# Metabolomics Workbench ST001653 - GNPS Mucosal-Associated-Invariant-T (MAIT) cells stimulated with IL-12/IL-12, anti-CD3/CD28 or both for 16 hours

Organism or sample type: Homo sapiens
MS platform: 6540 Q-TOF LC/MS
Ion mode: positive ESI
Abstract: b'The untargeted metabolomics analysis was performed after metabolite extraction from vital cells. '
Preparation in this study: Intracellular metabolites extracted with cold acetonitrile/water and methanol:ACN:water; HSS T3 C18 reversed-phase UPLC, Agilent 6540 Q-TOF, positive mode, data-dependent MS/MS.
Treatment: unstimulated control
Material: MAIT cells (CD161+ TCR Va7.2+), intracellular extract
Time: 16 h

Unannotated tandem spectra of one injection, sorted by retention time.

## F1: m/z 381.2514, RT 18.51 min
154.091=100 172.114=86 171.064=82 84.910=77 333.199=70 95.085=70 125.995=62 267.156=62 90.976=40 217.071=36

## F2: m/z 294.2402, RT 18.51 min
294.240=100 90.976=45 87.055=26 81.053=20 184.998=18 81.031=18 95.084=17 199.105=13 277.138=10 265.022=9

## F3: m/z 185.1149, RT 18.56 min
130.160=100 98.960=35 129.147=26 74.098=17 101.964=16 84.980=14 99.969=13 100.957=8 87.954=8 109.064=7

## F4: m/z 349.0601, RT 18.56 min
93.071=100 166.155=47 308.758=46 120.002=46 238.110=40 319.148=40 319.125=33 244.287=32 319.187=31 274.135=26

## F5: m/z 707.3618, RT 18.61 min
707.362=100 323.155=10 663.845=10 203.128=9 104.052=8 587.398=6 362.840=5 226.951=5 197.809=5 446.844=4

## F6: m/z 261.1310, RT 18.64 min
261.131=100 84.961=26 164.108=17 81.046=3 164.136=2 164.159=1 85.002=1 175.171=1 134.096=1

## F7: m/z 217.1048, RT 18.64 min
143.073=100 80.947=73 84.959=64 217.105=51 86.094=46 174.081=35 82.944=32 90.977=21 143.886=15 184.949=9

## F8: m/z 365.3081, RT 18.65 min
365.313=100 80.947=34 307.270=22 126.051=18 112.049=14 345.250=13 263.213=11 229.047=11 189.042=11 140.917=10

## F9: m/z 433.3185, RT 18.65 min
433.318=100 403.283=19 69.070=18 367.129=17 80.947=17 365.279=15 173.077=13 191.000=13 155.068=12 223.099=11

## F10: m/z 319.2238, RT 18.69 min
319.225=100 121.061=48 135.119=45 214.916=41 176.080=27 85.998=25 142.120=23 184.889=14 248.754=9 238.106=7

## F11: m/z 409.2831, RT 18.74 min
409.281=100 351.280=36 158.965=33 285.995=25 95.087=20 379.132=20 268.257=18 304.848=18 221.808=18 142.024=17

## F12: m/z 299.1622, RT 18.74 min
299.161=100 255.248=80 60.043=56 282.282=50 128.114=49 284.292=45 270.054=41 269.112=35 283.171=32 81.068=19

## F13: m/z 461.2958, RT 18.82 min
393.309=100 394.311=35 290.243=27 179.067=13 283.942=12 249.133=10 387.247=8 341.110=8 394.359=8 401.227=7

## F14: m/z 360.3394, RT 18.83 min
360.338=100 324.359=57 90.977=51 325.366=21 71.084=20 89.060=18 69.067=15 105.047=11 257.968=11 301.212=10

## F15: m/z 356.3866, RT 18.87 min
356.389=100 244.135=62 90.975=56 123.117=47 255.158=43 106.084=36 220.932=35 312.326=26 182.188=26 119.083=24

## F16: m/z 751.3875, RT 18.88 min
751.385=100 176.068=31 226.947=29 158.963=21 268.125=17 458.792=16 668.770=16 679.438=15 393.308=12 230.112=11

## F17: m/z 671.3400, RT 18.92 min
671.337=100 470.929=50 462.359=37 226.949=31 648.344=26 556.611=25 519.247=24 199.170=20 468.789=19 399.897=18

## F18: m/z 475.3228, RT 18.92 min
363.171=100 286.902=77 200.165=62 301.176=49 364.175=42 278.891=37 146.908=36 216.921=34 339.156=31 341.204=23

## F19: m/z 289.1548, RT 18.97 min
90.977=100 158.864=62 71.086=49 201.089=40 172.860=33 194.064=31 108.079=25 233.096=22 260.236=22 98.068=18

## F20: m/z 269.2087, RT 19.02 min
269.206=100 141.054=30 72.088=21 70.028=18 102.091=16 142.087=16 104.069=14 98.988=11 201.252=10 195.125=6

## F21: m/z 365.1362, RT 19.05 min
365.136=100 307.270=40 262.212=36 240.230=26 126.052=24 293.880=22 81.069=17 69.069=17 144.138=16 335.218=15

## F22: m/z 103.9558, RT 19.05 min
77.037=100 63.020=52 60.079=38 77.292=13 77.240=11 77.248=8 77.325=5 77.124=5

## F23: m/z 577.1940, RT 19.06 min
577.193=100 90.976=59 432.208=47 100.076=46 247.153=40 192.893=23 127.074=22 226.946=21 538.301=21 233.078=21

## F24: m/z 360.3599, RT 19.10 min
119.085=100 90.976=40 360.356=28 242.286=13 180.101=12 240.269=12 120.089=11 226.952=7 241.266=6 319.171=4

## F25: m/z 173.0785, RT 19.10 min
146.084=100 131.058=69 70.065=49 96.995=39 157.072=38 131.094=21 78.998=9 61.025=7 146.127=3 131.124=3

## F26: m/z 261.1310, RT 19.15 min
261.131=100 68.049=4 127.885=3 80.947=3

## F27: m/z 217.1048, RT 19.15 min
217.105=100 107.034=38 80.949=38 134.103=30 171.029=29 175.147=18 148.060=17 80.994=6 80.974=3

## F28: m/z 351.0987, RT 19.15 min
100.077=100 90.976=79 93.032=72 158.963=69 186.219=43 71.085=38 195.096=20 134.819=14 292.864=13 133.082=11

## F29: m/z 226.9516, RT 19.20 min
90.977=100 157.101=79 130.121=52 114.126=50 81.069=40 184.098=17 197.115=16 140.987=6 85.099=6 91.033=4

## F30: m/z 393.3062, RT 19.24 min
290.243=100 365.208=87 126.053=81 335.302=81 366.214=62 90.977=53 109.101=51 223.978=42 129.986=38 304.262=36

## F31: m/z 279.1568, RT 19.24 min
149.023=100 150.025=12 83.086=4 181.914=4 135.118=4 225.109=4 121.026=3 149.070=3 71.085=3 221.181=2

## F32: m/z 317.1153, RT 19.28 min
86.103=100 175.967=95 88.074=69 270.277=40 279.095=38 82.945=33 255.253=25 204.796=23 201.873=17 257.808=16

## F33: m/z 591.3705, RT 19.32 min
591.376=100 226.947=13 525.287=12 419.228=12 320.863=12 377.179=12 491.711=10 309.131=9 265.138=9 559.812=9

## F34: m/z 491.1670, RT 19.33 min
491.167=100 288.920=15 184.072=15 301.140=11 407.152=9 263.161=9 220.933=8 257.149=8 125.020=8 275.162=7

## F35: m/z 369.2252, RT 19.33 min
369.225=100 310.310=57 283.261=29 268.263=28 301.143=20 90.976=16 86.095=16 83.048=15 303.149=14 149.024=13

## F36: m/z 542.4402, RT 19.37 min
542.440=100 215.128=50 284.263=43 313.217=26 283.263=24 527.316=19 104.110=18 105.110=17 204.961=17 138.059=17

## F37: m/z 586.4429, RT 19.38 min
586.442=100 270.279=36 271.281=17 213.163=16 266.893=14 89.059=13 468.242=11 267.170=9 309.869=8 262.883=8

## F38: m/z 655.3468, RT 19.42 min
655.344=100 321.234=12 225.089=11 301.137=9 215.053=7 362.840=6 98.918=6 640.517=6 265.165=5 288.923=5

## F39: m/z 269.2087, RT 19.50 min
269.210=100 209.102=78 71.049=29 239.118=27 148.075=18 104.068=17 123.041=15 93.861=9 212.237=7 92.978=7

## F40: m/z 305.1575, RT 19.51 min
305.157=100 90.976=10 121.102=9 266.124=5 131.006=5 273.179=4 150.121=3 140.146=3 203.180=3 287.127=3

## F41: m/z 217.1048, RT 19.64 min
217.103=100 82.943=33 145.074=24 200.200=22 205.245=5 114.125=3 82.975=2

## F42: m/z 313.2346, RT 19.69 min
313.233=100 91.053=16 254.243=11 226.212=10 106.083=10 90.974=3 104.943=2 204.180=2 175.105=1 91.093=1

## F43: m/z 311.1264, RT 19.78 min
142.938=100 311.125=14 81.032=8 158.154=7 185.885=6 255.073=4 60.080=4 146.910=4 95.085=4 61.082=3

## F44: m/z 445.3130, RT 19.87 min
445.314=100 311.126=20 90.977=10 106.951=7 313.300=6 185.113=6 312.128=6 240.850=5 439.169=5 205.107=5

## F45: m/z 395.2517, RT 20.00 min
395.251=100 310.160=12 97.101=11 166.062=10 64.977=8 329.237=8 311.131=7 133.087=5 147.079=5 234.107=4

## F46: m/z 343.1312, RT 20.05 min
343.132=100 80.946=12 156.066=9 270.213=7 305.111=7 303.141=6 240.233=6 241.228=5 64.046=3 219.102=3

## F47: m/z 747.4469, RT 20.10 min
679.460=100 680.461=47 681.464=11 747.446=10 89.061=8 479.103=6 104.109=5 528.331=4 473.322=3 702.433=3

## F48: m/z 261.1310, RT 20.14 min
261.130=100 153.023=4 215.945=3 88.074=3 79.035=2 255.905=2 205.782=1

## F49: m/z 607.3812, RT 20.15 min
607.381=100 89.061=7 125.134=5 564.352=4 133.081=4 563.347=4 304.698=3 549.235=3 309.889=2 435.198=2

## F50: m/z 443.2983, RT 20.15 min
443.297=100 411.286=5 417.262=4 405.101=4 364.158=4 371.179=4 85.997=4 90.976=3 117.093=3 278.803=3

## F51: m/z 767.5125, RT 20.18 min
767.512=100

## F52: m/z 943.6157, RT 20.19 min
943.616=100 425.243=2 892.065=2 673.032=1 900.924=1 242.923=1 363.953=1 568.337=1 546.158=1 624.841=1

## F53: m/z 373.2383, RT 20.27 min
373.234=100 172.046=27 213.009=23 227.218=13 83.009=9 85.102=9 85.034=8 270.243=8

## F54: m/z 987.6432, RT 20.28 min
987.642=100 103.074=3 264.169=2 268.965=2 474.213=2 820.957=1 544.335=1 226.954=1 633.034=1 578.829=1

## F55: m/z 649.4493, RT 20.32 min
649.449=100 615.882=4 615.383=4 226.950=2 616.383=1 499.275=1 638.366=1 322.141=1 521.299=1 589.325=1

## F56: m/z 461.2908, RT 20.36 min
461.291=100 403.679=1 68.016=1 441.239=1 407.197=1 290.164=1

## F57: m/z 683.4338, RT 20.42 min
683.434=100 439.273=1 64.978=1 188.100=1 111.044=1 412.845=1 636.978=1 503.754=1 547.770=1 479.097=1

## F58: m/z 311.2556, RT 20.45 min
311.255=100 60.080=27 146.912=16 61.087=14 189.108=10 220.019=9 256.022=6 200.203=4 170.221=3 291.066=3

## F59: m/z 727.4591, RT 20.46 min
727.459=100 227.198=2 320.877=1 388.853=1 656.019=1 456.832=1 537.354=1 440.868=1 90.976=1 271.148=1

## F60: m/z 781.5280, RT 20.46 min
781.527=100 184.074=2 646.265=2 746.841=1 672.408=1 430.907=1 599.193=1 565.369=1 777.795=1 326.949=1
